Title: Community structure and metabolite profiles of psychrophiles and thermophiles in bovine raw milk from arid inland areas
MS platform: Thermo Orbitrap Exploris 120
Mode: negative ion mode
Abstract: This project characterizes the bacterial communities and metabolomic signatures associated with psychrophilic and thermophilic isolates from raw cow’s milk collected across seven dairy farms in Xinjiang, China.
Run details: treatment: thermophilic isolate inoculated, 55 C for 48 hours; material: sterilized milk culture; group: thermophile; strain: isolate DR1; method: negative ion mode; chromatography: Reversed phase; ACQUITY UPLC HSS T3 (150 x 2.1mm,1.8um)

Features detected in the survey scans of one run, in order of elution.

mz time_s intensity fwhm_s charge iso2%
251.1144 68 2.9e4 2 - -
245.1402 68 2.8e4 2 - -
247.1196 68 2.8e4 2 - -
179.0354 68 2.7e4 2 - -
334.0782 68 2.6e4 2 - -
198.0753 68 2.6e4 2 - -
308.1010 68 2.6e4 2 - -
229.1201 68 2.5e4 2 - -
374.1579 68 2.5e4 2 - -
210.0778 68 2.5e4 2 - -
201.0774 68 2.4e4 2 - -
309.1205 68 2.4e4 2 - -
180.0308 68 2.4e4 2 - -
213.1251 68 2.3e4 2 - -
350.0727 68 2.3e4 2 - -
166.0515 68 2.3e4 3 - -
217.1088 68 2.2e4 2 - -
167.9800 68 2.1e4 2 - -
226.0841 68 2.1e4 2 - -
285.0756 68 2.1e4 2 - -
110.0251 68 2.1e4 3 - -
203.0931 68 2.1e4 2 - -
249.9683 68 2.1e4 2 - -
325.1180 68 2.0e4 3 - -
147.0668 68 2.0e4 3 - -
379.0384 68 1.9e4 2 - -
152.0358 68 1.9e4 2 - -
215.0932 68 1.8e4 3 - -
209.0461 68 1.8e4 2 - -
184.0620 68 1.8e4 3 - -
138.0202 68 1.8e4 3 - -
168.0308 68 1.7e4 2 - -
256.0947 68 1.7e4 3 - -
192.0672 68 1.7e4 2 - -
288.0637 68 1.7e4 2 - -
199.0618 68 1.7e4 2 - -
302.0675 68 1.7e4 2 - -
105.0198 68 1.6e4 23 - -
233.9732 68 1.3e5 2 - -
196.0258 68 9.4e4 2 - -
